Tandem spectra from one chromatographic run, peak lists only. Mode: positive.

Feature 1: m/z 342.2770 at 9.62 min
m/z = 301.1407 301.0788 302.1496 217.0520 217.0625 245.0862 261.0560 300.1124 160.9877 170.9836 295.1137 213.0950 230.1615 177.0567 151.0740 324.2329 207.1175 99.0057 312.2604 199.1109 319.1449 323.1327
Intensity = 100 60 40 39 35 32 24 23 21 20 20 20 18 18 17 15 15 14 14 13 13 13

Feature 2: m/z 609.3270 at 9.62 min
m/z = 521.1158 405.2490 586.3479 240.2401 446.2894 249.0503 569.1783 301.1405 280.1507 272.1580 387.1642 505.3483 331.1220 406.7446 483.2941 171.0963 276.1698 449.3121 505.2346 534.3513 537.2720 549.3053
Intensity = 100 94 91 61 56 54 52 46 43 41 41 41 39 37 37 33 33 33 33 33 33 33

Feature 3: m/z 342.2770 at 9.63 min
m/z = 301.1372 301.1548 301.0748 217.0548 302.1369 160.9963 302.1574 113.0301 245.0854 301.1777 217.0402 302.1175 296.2155 217.0626 261.0385 116.0578 83.0864 163.1142 241.0182 95.0937 162.9380 265.1655
Intensity = 100 82 69 64 49 34 31 23 23 20 20 19 19 18 18 17 15 15 15 14 14 12

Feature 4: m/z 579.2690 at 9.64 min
m/z = 301.1416 301.1577 302.1465 301.0784 98.0394 302.0763 385.3502
Intensity = 100 35 11 7 4 4 3

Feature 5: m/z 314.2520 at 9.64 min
m/z = 314.2538 287.1012 296.2037 297.1815 258.0896 266.1594 274.1895 153.0611 123.1102 123.1197 244.1840 255.1340 300.1044 158.0720 209.0385 126.0660 152.9894 155.0851 201.1040 227.1808 242.0915 95.0853
Intensity = 100 31 30 29 27 22 20 19 18 17 17 17 17 16 15 15 15 15 15 15 15 14

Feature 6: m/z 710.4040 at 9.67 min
m/z = 265.1630 710.4021 639.3945 612.0619 314.1857 635.3557 246.9859 439.1442 575.3182 433.1004 593.7895 639.4291 358.1173 365.2064 677.4604 175.1284 480.0670 628.9647 629.9758 347.1467 433.3096 580.9624
Intensity = 100 96 76 74 64 58 56 52 52 50 50 50 48 48 48 44 40 38 38 36 36 36

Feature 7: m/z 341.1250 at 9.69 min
m/z = 301.1446 301.0732 301.0903 300.2336 229.1118 245.1367 133.0979 324.1956 193.1103 217.0632 216.1385 221.1519 137.1282 157.0697 130.0701 132.0836 159.0098 171.0142 242.1975 228.1746
Intensity = 100 12 10 10 7 7 5 5 5 4 4 4 4 4 3 3 3 3 3 3

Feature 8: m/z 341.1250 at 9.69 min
m/z = 301.1421 237.0840 159.0877 301.0659 300.2343 261.0494 213.0732 295.2038 127.0332 228.2269 267.1221 85.0358 126.1322 206.1127 212.1479 172.0754 229.1131 283.1474 327.1419 222.1450 230.1132 270.1786
Intensity = 100 15 15 12 9 8 7 6 6 5 5 5 5 5 5 5 5 5 5 4 4 4

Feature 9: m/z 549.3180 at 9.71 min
m/z = 80.0557 265.1310 511.2361 520.8099 488.1317 491.2094 310.1228 365.1168 518.2982 501.2899 517.8217 528.3049 532.2174 490.9993 212.1063 513.4278 525.2844 283.0864 389.3017 506.3100 361.1410 452.2492
Intensity = 100 80 79 72 70 61 54 54 49 46 46 46 44 41 39 39 39 34 34 34 33 33

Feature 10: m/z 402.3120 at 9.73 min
m/z = 174.1287 361.0618 311.2955 159.1057 158.1006 115.0482 278.8201 342.3233 321.2211 249.1409 362.2117 175.1287 217.0927 313.3082
Intensity = 100 9 7 7 5 4 4 4 4 4 4 4 3 3

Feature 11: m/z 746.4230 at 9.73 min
m/z = 385.2047 384.2050 383.2126 384.2249 383.1964 386.2165 385.2263 686.4879 746.4199 456.8313 457.9668 543.3060 546.4719 647.5892 103.0721 414.1674 704.9892 386.1698 388.2180 448.1089 536.0782 591.4913
Intensity = 100 65 49 40 30 21 12 8 7 7 6 6 5 5 5 5 4 4 4 4 4 4

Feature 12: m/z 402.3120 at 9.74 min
m/z = 174.1289 175.1382 158.1070 144.0809
Intensity = 100 9 9 7

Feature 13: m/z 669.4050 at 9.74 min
m/z = 669.4001 289.0487 597.1818 535.0599 638.8623 588.2140 532.3378 383.2166 638.3754 89.0611 333.1204 385.2126 446.7562 442.3796 311.1365 490.2879 530.1920 651.3473 488.1254 639.3776 447.1319 628.1268
Intensity = 100 19 11 10 8 7 7 7 7 6 6 6 6 6 5 5 5 5 5 5 5 5

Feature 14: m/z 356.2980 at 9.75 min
m/z = 295.0710 318.2033 275.1380 215.8685 310.2343 293.2330 316.2368 339.1362 287.1270 315.2024 133.0537 299.2627 309.2169 255.8688 178.0480 254.8688 280.2330 135.9959 156.9917 186.1042 227.0605 256.8647
Intensity = 100 93 87 85 80 65 61 54 52 43 41 41 41 39 37 37 37 35 35 33 33 33

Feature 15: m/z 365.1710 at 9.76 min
m/z = 284.2995 175.0370 347.1793 307.1519 277.1468 324.2292 283.1339 320.2342 325.1832 139.0791 233.1200 207.0940 284.1515 303.2705 141.0730 240.9303 264.1409 231.9542 255.1910 319.1574 348.1683 119.0930
Intensity = 100 25 18 17 14 13 12 11 11 10 10 10 10 10 9 9 9 8 8 8 8 8

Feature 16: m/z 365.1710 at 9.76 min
m/z = 284.2890 184.2135 169.0991 284.3101 249.1205 236.8633 95.0860 324.2109 308.1594 263.1206 303.2791 256.2295 324.1534 347.1447 249.1844 237.1251 288.2074 304.1521 347.2145 209.1266 291.1526 305.1334
Intensity = 100 41 34 33 31 30 26 24 24 23 23 22 20 20 19 18 17 17 16 16 16 16

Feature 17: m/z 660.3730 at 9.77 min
m/z = 660.3700 638.3839 363.2044 155.1017 463.3025 393.1696 515.9546 616.8651 333.2071 430.2658 601.3055 602.3066 209.9421 561.2666 641.5174 250.1780 393.8181 399.1779 433.1337 500.3253 634.4413 165.9702
Intensity = 100 74 56 54 42 37 37 33 28 28 28 28 23 23 23 22 22 22 22 22 21 20

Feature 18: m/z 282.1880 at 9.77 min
m/z = 107.0542 81.0695 239.0824 134.0947 185.1237 282.1878 177.9318 107.0856 186.1291 253.1078 274.0879 135.1190 184.1144 198.1359 210.1342 121.1024 268.1209 111.1234 177.1699 181.0447 253.1832 109.0977
Intensity = 100 91 76 67 64 63 59 54 53 52 49 48 48 47 47 42 42 39 36 36 36 31

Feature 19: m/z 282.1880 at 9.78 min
m/z = 95.0876 265.1773 133.0827 121.1107 134.0952 136.9918 106.9843 184.1138 267.1261 233.2276 254.1090 253.1026 159.0917 267.1904 238.1636 181.0566 155.0021 81.0778 79.0546 170.0960 249.1305 135.1156
Intensity = 100 98 81 80 74 69 59 59 59 57 57 55 55 55 53 50 47 45 43 43 43 41

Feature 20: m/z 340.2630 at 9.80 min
m/z = 300.2274 222.9000 277.0937 155.0816 239.1879 284.2111 238.1316 253.1156 262.1501 198.1063 301.0719 202.1610 237.1755 283.1431 323.1953 175.0295 295.2171 193.0812 221.1495 270.1395 308.1483 98.0644
Intensity = 100 69 46 45 43 36 35 35 33 29 29 27 27 27 27 26 26 25 25 24 24 22

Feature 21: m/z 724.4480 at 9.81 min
m/z = 724.4531 342.6722 550.2386 447.8777 393.2857 233.1563 319.0664 85.0420 469.1330 604.1824 683.3566 397.2271 452.1949 147.1010 336.1448 485.0762 643.0124
Intensity = 100 12 12 10 7 7 7 7 7 7 6 6 6 6 5 5 5

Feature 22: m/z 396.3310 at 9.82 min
m/z = 109.9894 351.1462 209.1002 95.0902 115.0447 282.2287 107.9659 169.0802 170.8864 242.8427 355.1808 357.2026 378.3206 143.0889 169.0294 309.2580 322.0746 237.1244 355.1640 142.9771 249.0282 276.1539
Intensity = 100 96 93 73 62 62 53 53 53 53 53 53 53 51 51 51 51 49 49 47 47 47

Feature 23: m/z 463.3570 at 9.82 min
m/z = 347.1758 435.3505 381.2545 337.2230 445.2687 162.0975 212.1782 222.0791 381.2953 405.3049 269.2291 382.3093 372.2342 279.2446 429.2758 383.1072 423.2482 112.0717 193.0393 251.1194 338.2361 370.3116
Intensity = 100 53 45 38 35 33 32 29 28 28 27 27 25 24 24 22 22 21 21 21 21 21

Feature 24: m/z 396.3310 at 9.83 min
m/z = 379.2479 355.2194 95.0888 227.0835 288.1423 356.1871 380.1009 282.2151 254.2845 273.1468 281.8639 301.1526 309.1806 355.1122 357.1519 253.1347 301.1638 277.1170 379.1157 379.9979 168.9908 245.2335
Intensity = 100 79 72 66 62 62 60 57 47 47 45 45 45 45 45 43 42 40 40 40 38 38

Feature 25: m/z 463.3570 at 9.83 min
m/z = 333.2097 341.2022 233.0946 332.9469 324.9952 403.1927 169.0161 200.1284 249.1402 404.3650 69.0729 80.9435 194.8553 261.1470 296.1743 95.0877 286.2207 143.0872 191.1282 241.0378 381.2978 417.2935
Intensity = 100 58 49 36 31 31 27 27 27 27 26 26 26 26 26 25 25 23 23 23 23 23

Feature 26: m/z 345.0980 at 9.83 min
m/z = 185.1073 305.2775 305.2014 305.1085 271.2140 286.0980 155.0945 166.0844 295.1646 301.0556 136.1128 201.0928 303.1193 110.9756 159.0484 197.0166 221.0864 223.0988 258.1452 274.1176 286.1596 300.1758
Intensity = 100 70 44 31 29 27 26 23 21 21 20 20 19 18 18 18 18 18 18 18 18 18

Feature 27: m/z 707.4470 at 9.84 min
m/z = 398.3088 477.0882 399.2372 565.0526 680.6903 393.2449 644.3397 622.2218 553.2647 243.0826 566.3056 262.1036 493.0346 550.8162 289.1767 390.3129 585.9534 668.0424 345.1470 449.2080 488.2415 527.0333
Intensity = 100 68 59 54 54 37 32 31 30 28 28 27 27 27 25 25 25 23 22 22 22 22

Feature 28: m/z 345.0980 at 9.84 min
m/z = 135.1291 155.0962 146.0395 305.1838 198.0790 329.1392 281.1159 315.2047 329.2549 181.0564 256.1154 283.2060 305.1479 327.0272 147.0846 271.1310 233.0746 274.1731 284.0786 89.0267 196.9529 260.1495
Intensity = 100 62 48 43 38 34 32 32 32 31 31 31 31 31 29 29 27 27 27 26 26 26

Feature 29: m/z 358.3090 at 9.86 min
m/z = 317.1920 185.0596 189.1751 319.2100 280.1937 341.1286 319.2343 286.2166 319.0543 298.2163 318.2209 188.9241 252.8565 340.2056 341.3040 211.1087 246.1073 318.1991 123.1087 194.0697 269.0936 283.1540
Intensity = 100 56 49 48 39 30 29 26 26 21 21 20 20 20 20 19 19 19 18 18 18 18

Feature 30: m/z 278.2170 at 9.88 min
m/z = 201.0475 95.0544 121.1021
Intensity = 100 6 4

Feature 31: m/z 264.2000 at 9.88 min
m/z = 235.1338 249.1471 166.0757 123.1150 107.0791 236.1358 249.0600 189.1166 206.0952 136.9280 201.0727 126.1325 189.0761 108.0900 234.1325 236.1519 113.0713 133.9162 207.0428 156.0477 220.1120 221.1696
Intensity = 100 45 36 33 31 31 30 29 24 24 24 22 21 20 20 20 19 19 19 18 18 18

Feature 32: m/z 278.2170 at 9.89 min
m/z = 201.0471 95.0858 95.0511
Intensity = 100 5 5

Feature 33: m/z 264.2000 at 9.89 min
m/z = 105.0941 235.1329 235.1407 222.1261 208.1116 208.1252 236.1429 166.0974 221.1225 124.1179 95.0854 251.0780 146.9979 250.0709 155.0868 167.1268 109.1035 165.0279 195.1042 236.0703 255.1194 81.0718
Intensity = 100 47 40 37 37 37 30 25 24 22 20 19 18 18 17 16 15 15 15 15 15 14

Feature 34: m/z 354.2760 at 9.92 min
m/z = 313.2410 259.1517 313.2260 254.8619 326.2226 254.8834 267.1708 134.1022 313.2131 199.0308 297.2507 309.2375 262.1227 267.1968 165.8803 149.0242 158.9871 354.2735 127.0721 242.1081 337.1378 212.9098
Intensity = 100 70 65 54 53 51 50 49 47 45 40 40 39 39 38 35 35 35 33 33 33 32

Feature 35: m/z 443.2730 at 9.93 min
m/z = 311.2929 311.3092 315.1252 317.1442 220.1029 362.2979 404.1393 111.0530 344.8381 228.1382 385.1950 320.8167 425.3223 93.0659 171.0087 205.1961 298.0712 397.2094 434.9369 434.9828 145.9945 167.0894
Intensity = 100 13 10 10 9 8 8 7 7 6 6 6 6 5 5 5 5 5 5 5 4 4

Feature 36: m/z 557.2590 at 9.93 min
m/z = 470.3147 183.0325 429.2812 174.0277 209.1256 522.3866 469.2505 89.0690 249.1844 291.1923 470.0418 166.9114 345.2326
Intensity = 100 67 60 58 56 50 40 38 38 38 38 35 35

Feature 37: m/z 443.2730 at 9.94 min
m/z = 311.2979 362.1957 380.1880 259.0980 403.1942 169.0857 385.2078 276.1914 402.1785 355.2441 403.2359 298.1833 341.0195 197.0370 321.2346 394.2735 228.1549 245.1206 298.8594 315.1573 218.0947 384.7376
Intensity = 100 9 9 8 7 7 7 7 7 6 6 6 6 5 5 5 5 5 5 5 5 4

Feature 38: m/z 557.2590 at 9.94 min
m/z = 201.1304 405.2705 477.2180 198.0439 389.9074 508.3423 523.4211 518.2238 328.9420 389.7918 521.2475 358.2516 285.1185 422.0118 512.0824 365.2274 457.7002 497.1392 515.3260 517.0165
Intensity = 100 51 46 44 32 31 31 29 28 28 28 27 26 26 26 24 24 24 24 23

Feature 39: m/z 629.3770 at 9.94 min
m/z = 444.1815 509.1960 527.0410 106.0710 619.8145 289.2076 466.9534 109.1007 378.9552 494.1660 589.2395 416.7395 584.3104 413.2730 490.2708 133.0627 271.1255 368.8218 501.3033 133.0823 333.1352 357.1257
Intensity = 100 85 79 77 77 64 64 62 62 62 62 56 56 51 51 49 49 49 49 46 46 46

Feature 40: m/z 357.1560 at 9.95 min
m/z = 161.0646 297.2283 317.1993 235.1592 261.0960 317.1535 209.0896 340.2516 159.1235 121.0989 242.1923 251.1638 339.2209 131.0846 188.1409 212.1010 260.2023 317.1902 161.9948 79.0546 340.2215 144.9961
Intensity = 100 79 63 53 53 50 44 43 41 37 37 37 37 35 35 35 35 35 32 31 31 29

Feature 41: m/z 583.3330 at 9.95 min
m/z = 539.4553 210.0873 267.1600 196.1046 507.0776 299.0394 157.1171 484.2406 566.4997 479.2786 525.2321 85.0669 249.1577 297.1634 310.8564 388.2133 455.9719 476.0544 481.2055 525.2524 133.0815 279.0931
Intensity = 100 80 80 74 64 62 52 52 44 42 42 40 40 40 40 40 40 40 40 40 38 38

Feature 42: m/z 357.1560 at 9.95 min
m/z = 253.0914 316.2349 227.1594 95.0945 138.9857 174.1134 213.1246 316.2040 317.2045 246.2006 140.9965 208.1674 81.0728 136.1096 317.1755 213.0523 243.1254 139.0613 231.1424 265.1935 101.0689 256.8594
Intensity = 100 69 60 53 41 37 35 35 33 32 31 31 30 30 29 28 28 27 27 27 25 25

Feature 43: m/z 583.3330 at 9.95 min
m/z = 142.0785 402.2114 420.6947 297.1741 531.7515 566.4167 245.0782 388.2326 542.9909 107.9693 358.1278 483.2507 424.3484 572.4129 142.1586 371.1732 397.1776 571.1533 85.0279 568.6500 294.9814 440.9304
Intensity = 100 100 75 70 70 70 66 64 64 61 61 59 57 57 55 55 52 52 50 50 48 48

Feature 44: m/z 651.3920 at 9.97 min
m/z = 273.1352 575.0858 367.2090 124.0803 339.1649 492.2327 349.1847 289.1241 606.3911 185.0702 342.1993 361.1801 391.3763 391.2136 496.2430 637.7250 605.9296 184.0738 227.1033 333.0829 337.2430
Intensity = 100 40 39 38 36 35 33 31 31 29 24 24 24 23 23 23 22 21 21 21 21

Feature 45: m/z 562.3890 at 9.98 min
m/z = 250.1835 279.2560 250.1763 263.1679 266.1986 317.1167 329.1570 339.1707 306.1364 438.1199 273.1545 411.1883 442.8527 546.3465 347.2236 477.1300 503.2487 544.3098 233.0764 316.1435 407.3088 450.0677
Intensity = 100 77 68 56 51 48 44 44 43 41 40 40 38 36 35 33 33 33 31 31 31 31

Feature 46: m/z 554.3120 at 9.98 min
m/z = 513.2482 439.3389 537.3776 520.3325 139.0645 312.2026 189.0145 252.2018 273.2436 514.1357 110.0746 213.1078 480.3569 177.1192 203.0122 313.2381 351.0376 266.1913 305.1550 362.1424 238.1160 258.1114
Intensity = 100 75 68 50 43 43 38 37 36 36 33 31 31 30 29 29 27 25 25 25 24 24

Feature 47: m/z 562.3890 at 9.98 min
m/z = 521.1915 248.2043 365.2312 527.2944 506.4941 250.1830 367.1499 159.0482 438.7411 521.0750 282.1823 314.8358 335.2132 545.3890 313.1379 403.9003 458.9530 539.6533 265.1086 364.9446 481.0704 502.3652
Intensity = 100 96 83 60 56 52 52 46 46 46 42 42 42 42 38 38 38 38 37 35 35 35

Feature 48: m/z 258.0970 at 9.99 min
m/z = 243.1022 216.0929 242.1071 244.0900 243.1153 242.0936 244.1342 231.0806 244.0755 239.1389 144.0833 229.0954 244.1087 215.0867 241.0947 98.9751 133.1004 202.1273 186.1318 210.1038
Intensity = 100 50 45 42 37 19 17 17 15 12 11 11 10 10 10 9 9 9 8 8

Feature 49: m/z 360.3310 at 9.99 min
m/z = 319.2119 119.0962 310.1905 129.0757 251.1391 257.0455 261.1283 279.1685 343.2303 201.1648 209.1121 260.1603 272.2479 321.1813 140.1081 275.2671 319.2354 276.2634 303.2472 147.9513 200.0892 151.1055
Intensity = 100 76 60 38 33 31 29 29 26 25 25 25 25 24 21 21 21 20 20 19 19 18

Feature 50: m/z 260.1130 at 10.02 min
m/z = 246.1410 245.1221 245.1122 204.1031 231.1095 203.0870 245.0881 136.9365 246.1210 159.1192 119.0895 247.1498 231.1207 205.1000 177.9777 220.1199 219.1212 246.1632 105.0681 201.1649 193.1026 119.0175
Intensity = 100 97 84 64 62 59 50 40 34 29 27 25 25 24 22 22 21 21 20 20 18 17

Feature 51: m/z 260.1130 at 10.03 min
m/z = 246.1432 246.1347 245.1220 246.1497 245.0978 191.0885 230.1069 207.1198 159.1098 218.1039 177.9530 186.1290 197.0431 245.0836 216.0904 216.0988 123.1191 131.0826 145.0957 204.0862 205.0883 205.1081
Intensity = 100 83 66 62 58 38 36 33 27 23 22 22 22 20 19 19 19 18 16 16 16 16

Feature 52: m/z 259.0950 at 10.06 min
m/z = 245.1279 91.0558 183.0445 231.1098 216.0984 157.0858 191.0794 150.0222 97.0633 202.0876 172.9923 215.0911 216.1779 141.0056 213.0770 136.9374 141.0151 173.0481 84.9575 201.0589 215.0837 244.1067
Intensity = 100 88 80 67 61 52 50 48 45 45 44 42 36 35 35 32 32 32 30 30 30 30

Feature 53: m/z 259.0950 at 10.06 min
m/z = 215.0947 176.1571 244.1201 244.0853 245.1108 203.0861 246.1488 161.0997 228.0855 175.0626 119.0890 136.9344 174.0900 118.9231 147.0621 153.0141 185.1398 201.0461 218.1056 203.1292 216.0840 217.0806
Intensity = 100 85 81 45 45 41 37 36 33 32 31 29 26 25 24 24 24 24 24 23 23 23

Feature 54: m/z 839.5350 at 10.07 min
m/z = 839.5364 822.7848 648.3914 695.3733 740.6143 704.0146 669.3735 633.4164 734.9750 364.6934 812.4880 549.3291 129.0691 763.3780 443.2110 709.9200 715.4258 733.3265 753.0331 721.4618 798.3720
Intensity = 100 7 7 5 5 5 5 4 4 4 4 3 3 3 3 3 3 3 3 3 3

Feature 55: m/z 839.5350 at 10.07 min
m/z = 839.5284 695.4639 799.2591 798.2151 129.0938 393.2166 758.9596 571.3884 653.2120 616.3990 743.8592 482.2557 757.9629 823.9254
Intensity = 100 4 4 4 3 3 3 3 3 3 3 2 2 2

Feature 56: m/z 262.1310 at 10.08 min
m/z = 246.1360 206.1019 131.0927 179.0918 232.1094 205.1024 233.1211 247.1412 161.1404 207.1105 178.0849 219.1172 193.0911 131.0761 244.0617 181.1029 181.0555 207.1255 148.9900 227.0844 234.1340 135.1174
Intensity = 100 93 65 60 58 57 56 51 49 48 47 47 44 43 43 38 36 35 34 32 31 29

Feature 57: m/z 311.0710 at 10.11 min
m/z = 294.1457 294.1572 294.1326 295.1476 225.0775 279.1293 185.1220 93.0791 293.2189 226.0863 135.1157 266.1010 251.0927 279.1105 155.1422 265.0963 237.0869 240.0925 119.0879 225.0900 125.0282 254.0970
Intensity = 100 76 50 37 36 30 29 22 17 17 17 16 16 15 15 15 15 15 13 13 12 12

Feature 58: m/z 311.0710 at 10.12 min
m/z = 294.1443 294.1576 253.1004 279.1253 251.0897 225.0726 237.0794 309.1328 264.1566 251.0997 283.1499 167.0913 265.1063 253.1791 252.0965 214.1575 238.0760 266.1854 219.1179 235.0605 255.1638 81.0748
Intensity = 100 26 20 18 16 15 14 12 12 12 10 10 10 10 9 9 9 8 7 7 6 6

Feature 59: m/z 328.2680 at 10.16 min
m/z = 288.2357 269.1889 209.1404 187.1073 148.1145 95.0485 297.0674 128.9746 180.8799 60.0445 249.2540 310.3051 132.0882 300.2308 151.0715 154.0789 171.0835 199.0399 78.9818 225.1640 289.1492 305.8894
Intensity = 100 98 74 70 67 60 60 58 51 46 46 44 42 39 35 35 35 35 33 33 33 33

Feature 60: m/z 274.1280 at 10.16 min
m/z = 260.1357 259.1469 219.0835 245.1248 258.1414 259.1612 229.1263 219.1164 246.1289 182.0990 67.0530 245.0981 274.1298 185.1220 233.1414 238.1672 204.0970 230.1025 230.1565 165.0005 188.1498 232.1101
Intensity = 100 75 56 42 38 31 29 28 28 27 26 25 25 24 24 24 23 21 21 20 20 20

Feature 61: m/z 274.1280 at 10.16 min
m/z = 259.1374 258.1341 219.1232 231.1220 205.0998 257.2683 111.0635 91.0553 158.0995 216.1050 245.1355 132.0815 215.1842 272.1581 148.0815 120.0857 145.0622 160.0875 247.1140 165.0811 175.1023 214.9187
Intensity = 100 95 84 48 39 37 36 31 29 27 27 25 25 24 23 21 21 21 21 20 20 20

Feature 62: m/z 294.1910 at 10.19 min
m/z = 252.1134 254.2537 81.0707 163.0745 225.0971 182.1049 223.1410 245.2260 244.1549 172.0772 199.0327 203.0482 139.0784 163.0984 238.1245 277.1381 141.0913 163.1599 131.0843 207.1408 225.0480 234.1192
Intensity = 100 55 49 48 43 34 34 31 30 29 26 26 25 25 25 24 22 22 21 21 21 21

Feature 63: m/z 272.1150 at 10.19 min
m/z = 187.1615 172.0545 217.1033 145.0987 203.0855 188.0561 149.0880 136.0912 161.0446 83.0477 225.8665 229.1134 117.0684 144.0482 148.0872 185.1088 230.1112 228.1080 230.1420 259.1153 229.0985 230.9790
Intensity = 100 72 59 44 41 38 37 35 35 33 33 32 28 28 28 27 27 26 26 26 24 24

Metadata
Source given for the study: cover crops
Study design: Root exudates of about 19 cover crop species were profiled by untapped LC-MS/MS in data-dependent acquisition mode. Each species has about three replicates, alongside pooled QC and blank samples. The design supports comparing exudate profiles between species.
Preparation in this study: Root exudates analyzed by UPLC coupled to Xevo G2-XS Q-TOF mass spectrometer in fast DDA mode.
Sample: material: root exudate
Project: CoverCrop RootExudates LCMS/MS DDA
Accession: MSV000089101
